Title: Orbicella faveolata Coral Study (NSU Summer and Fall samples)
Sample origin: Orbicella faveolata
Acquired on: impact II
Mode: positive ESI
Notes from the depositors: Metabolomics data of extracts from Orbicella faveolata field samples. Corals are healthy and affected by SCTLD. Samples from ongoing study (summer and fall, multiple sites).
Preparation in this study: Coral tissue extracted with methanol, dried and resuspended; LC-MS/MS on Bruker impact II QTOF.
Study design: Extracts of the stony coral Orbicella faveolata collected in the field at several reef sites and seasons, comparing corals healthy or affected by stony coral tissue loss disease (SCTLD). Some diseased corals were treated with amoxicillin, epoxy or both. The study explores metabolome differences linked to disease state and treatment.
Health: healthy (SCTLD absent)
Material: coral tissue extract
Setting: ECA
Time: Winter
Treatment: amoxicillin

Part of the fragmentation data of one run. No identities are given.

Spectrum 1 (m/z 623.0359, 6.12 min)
623.0309	100
558.0162	32
541.0085	10
540.0060	81
477.9891	43
475.9927	34
457.9833	10
455.9872	32
415.9713	20
413.9771	29
393.9704	50
353.9584	11
352.9442	9
351.9587	23
331.9525	27
329.9587	10
291.9387	11
290.9294	12
289.9438	20
287.9481	12
269.9356	13
125.9915	10

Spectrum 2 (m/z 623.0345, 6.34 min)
623.0319	100
558.0173	31
541.0115	12
540.0056	81
477.9899	41
475.9949	31
455.9879	31
415.9742	25
413.9791	26
395.9671	9
393.9706	39
373.9657	10
353.9545	11
351.9600	16
331.9536	24
311.9484	12
309.9532	10
290.9266	14
289.9439	18
287.9470	10
269.9375	12
125.9920	13

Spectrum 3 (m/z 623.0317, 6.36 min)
623.0318	100
558.0193	26
540.0071	78
477.9910	34
475.9936	31
457.9860	11
455.9883	28
415.9728	19
413.9785	25
395.9663	7
393.9709	36
352.9440	7
351.9600	15
331.9543	23
329.9597	9
309.9505	7
292.9234	8
291.9380	13
290.9278	14
289.9428	19
269.9377	8
125.9928	13

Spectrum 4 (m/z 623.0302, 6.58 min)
623.0312	100
558.0167	27
540.0065	77
477.9884	43
475.9933	30
457.9845	9
455.9867	28
415.9727	20
413.9760	26
393.9709	45
373.9629	9
353.9543	12
351.9594	16
333.9483	10
331.9536	24
329.9588	9
290.9267	9
289.9434	13
287.9487	10
274.9307	10
269.9371	14
125.9916	11

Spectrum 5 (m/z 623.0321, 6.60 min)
623.0311	100
558.0157	30
540.0068	79
477.9901	38
475.9943	35
457.9847	9
455.9860	31
415.9721	17
413.9782	28
395.9681	9
393.9704	41
353.9543	8
351.9613	17
331.9539	25
291.9370	9
290.9292	10
289.9424	17
287.9478	10
274.9333	8
269.9370	14
125.9921	10

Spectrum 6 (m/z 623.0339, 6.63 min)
623.0312	100
558.0193	30
541.0081	11
540.0071	78
477.9893	43
475.9934	29
455.9893	24
415.9735	24
413.9781	23
393.9721	39
373.9631	9
351.9602	23
333.9496	11
331.9553	28
329.9559	8
291.9387	9
290.9281	8
289.9429	20
274.9322	9
269.9381	13
245.9361	8
125.9916	9

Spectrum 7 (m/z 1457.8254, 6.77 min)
1457.8242	100
1453.1554	4
1452.8208	5
1452.4928	7
1452.1582	8
1451.8152	7
1451.4966	4
1448.4965	3
277.1188	2
249.1232	2
136.0756	3

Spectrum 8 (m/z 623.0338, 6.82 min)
623.0311	100
558.0170	28
541.0118	9
540.0057	87
477.9892	43
475.9938	30
457.9829	8
455.9866	30
415.9726	16
413.9761	20
393.9705	43
353.9559	9
351.9612	19
333.9514	10
331.9534	23
329.9585	10
290.9288	9
289.9435	15
287.9503	9
274.9327	8
269.9375	11
125.9921	9

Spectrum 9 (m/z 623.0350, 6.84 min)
623.0311	100
558.0156	23
540.0051	78
477.9891	44
475.9928	30
455.9870	32
415.9731	19
413.9771	30
393.9715	45
353.9585	12
351.9596	18
349.9650	9
333.9507	11
331.9546	23
329.9595	9
311.9498	11
291.9385	9
290.9275	8
289.9442	15
269.9347	13
125.9916	11

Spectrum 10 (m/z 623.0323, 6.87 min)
623.0312	100
558.0186	30
541.0073	10
540.0062	75
477.9905	40
475.9927	30
457.9832	12
455.9875	26
415.9724	22
413.9770	28
393.9707	41
352.9446	10
351.9601	17
331.9538	28
311.9493	10
291.9394	12
290.9262	12
289.9432	20
287.9487	9
274.9347	10
269.9366	13
125.9911	11

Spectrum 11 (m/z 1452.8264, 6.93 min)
1452.8289	100
1447.4916	5
1447.1515	6
1446.8254	6
1446.4843	6
1443.1620	4
1441.1537	3
297.1091	4
249.1236	3
136.0759	3

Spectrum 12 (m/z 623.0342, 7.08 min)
623.0311	100
558.0140	28
540.0048	66
477.9886	39
475.9933	31
455.9855	23
415.9708	17
413.9761	25
393.9692	33
351.9577	19
331.9540	27
309.9510	8
289.9413	16
287.9467	9
269.9366	11
267.9407	7
125.9908	8
